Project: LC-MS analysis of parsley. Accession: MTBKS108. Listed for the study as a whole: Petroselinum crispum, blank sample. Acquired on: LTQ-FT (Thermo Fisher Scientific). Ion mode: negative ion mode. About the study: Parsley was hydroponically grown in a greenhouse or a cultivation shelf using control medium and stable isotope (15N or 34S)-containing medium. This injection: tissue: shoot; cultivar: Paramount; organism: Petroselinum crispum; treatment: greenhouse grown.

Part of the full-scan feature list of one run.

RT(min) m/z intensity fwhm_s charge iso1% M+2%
12.89 688.2153 4.7e4 11 1 30 -
12.89 439.0863 3.7e4 11 - - -
12.89 517.1639 3.7e4 30 - - -
12.89 859.2806 3.5e4 9 - - -
12.89 274.1048 2.3e4 9 - - -
12.89 526.2458 2.3e4 11 - - -
12.89 992.2360 2.2e4 7 - - -
12.93 819.2623 9.9e4 10 1 29 -
12.93 609.1890 7.0e4 11 1 19 -
12.93 781.2033 6.3e4 9 1 27 -
12.93 958.3356 5.6e4 9 1 30 -
12.93 535.1522 4.6e4 12 - - -
12.93 951.3049 3.5e4 9 - - -
12.93 877.2685 3.0e4 9 - - -
12.93 1373.4234 2.9e4 8 - - -
12.93 581.6398 2.8e4 11 - - -
12.93 1123.3188 2.7e4 6 - - -
12.93 650.0657 2.5e4 9 - - -
12.93 893.2866 2.3e4 6 - - -
12.93 776.2313 1.8e4 9 - - -
12.93 921.2950 1.8e4 7 - - -
12.97 1161.3809 3.2e4 8 1 46 -
12.97 747.2038 2.6e4 10 1 16 -
12.97 480.4958 2.1e4 13 - - -
13.00 672.2003 3.3e4 10 1 30 -
13.03 404.1099 3.4e4 10 - - -
13.03 581.6145 3.1e4 10 - - -
13.03 650.0372 2.7e4 8 - - -
13.03 613.9217 2.1e4 10 - - -
13.03 552.5341 1.8e4 12 - - -
13.10 377.0860 5.5e4 31 1 11 32
13.10 404.0969 2.2e4 23 1 24 -
13.14 681.2103 2.3e4 18 1 22 -
13.17 729.2101 8.7e4 22 - - -
13.17 727.2154 3.7e4 24 - - -
13.17 729.2534 3.0e4 22 1 34 -
13.21 207.0511 3.8e4 22 1 19 -
13.21 850.0847 2.0e4 20 - - -
13.21 1413.4632 2.0e4 18 1 68 -
13.24 581.6261 3.6e4 22 - - -
13.24 1416.4434 2.3e4 26 2 87 -
13.27 207.0514 4.6e4 9 1 16 -
13.27 732.2079 4.1e4 14 2 53 -
13.27 533.1364 2.2e4 15 - - -
13.27 552.5458 2.1e4 26 - - -
13.31 1233.3996 9.6e4 13 1 48 21
13.31 933.2934 7.1e4 11 1 38 -
13.31 903.2661 5.4e4 18 2 69 -
13.31 207.0506 4.7e4 6 1 16 -
13.31 1245.3838 4.6e4 13 2 107 -
13.31 1061.3184 3.8e4 14 1 51 -
13.31 833.2415 2.3e4 9 - - -
13.31 829.2941 1.9e4 10 - - -
13.31 491.1257 1.8e4 12 - - -
13.34 1074.3262 7.3e4 13 2 80 -
13.34 591.1777 5.4e4 13 1 23 -
13.34 736.7401 2.7e4 20 - - -
13.34 579.1780 2.3e4 16 - - -
13.34 1187.3946 2.2e4 7 - - -
13.34 442.0435 1.9e4 16 - - -
13.34 773.2195 1.8e4 12 - - -
13.37 566.1574 9.6e4 9 1 18 -
13.37 551.1831 9.4e4 9 1 21 -
13.37 908.2723 6.6e4 9 1 46 -
13.37 711.2201 6.2e4 9 1 29 -
13.37 781.2038 5.8e4 17 1 30 -
13.37 781.1882 5.0e4 30 1 28 -
13.37 1123.3146 3.7e4 15 1 40 -
13.37 845.2769 3.5e4 13 1 29 -
13.40 1053.3355 5.0e4 11 1 31 -
13.40 650.0724 4.1e4 30 - - -
13.40 480.4886 3.1e4 20 - - -
13.40 613.9590 3.0e4 32 - - -
13.40 534.1663 2.2e4 13 1 32 -
13.40 984.2927 2.2e4 12 2 106 -
13.40 1155.8505 2.0e4 10 2 85 -
13.40 399.1144 1.9e4 16 - - -
13.40 893.3027 1.9e4 15 - - -
13.43 1379.4560 5.4e4 12 1 41 21
13.43 581.6455 4.5e4 18 - - -
13.43 526.2517 4.1e4 24 - - -
13.43 943.2463 3.1e4 12 - - -
13.43 552.5640 2.7e4 28 - - -
13.43 713.2355 2.6e4 12 - - -
13.43 533.1842 2.5e4 18 1 39 -
13.43 442.0526 2.3e4 26 - - -
13.46 650.0519 5.3e4 12 - - -
13.46 925.2424 4.5e4 14 1 31 -
13.46 480.4774 4.4e4 16 - - -
13.46 1267.3591 3.3e4 12 - - -
13.46 502.3146 2.0e4 18 - - -
13.46 693.2087 1.9e4 12 - - -
13.50 533.1605 6.4e4 24 1 16 11
13.50 1120.6265 4.1e4 27 - - -
13.50 526.2241 4.0e4 23 - - -
13.50 536.1797 3.5e4 16 - - -
13.50 748.6505 3.5e4 47 - - -
13.50 480.4663 2.9e4 21 - - -
13.50 847.0726 2.8e4 34 - - -
13.50 673.2280 2.7e4 30 - - -
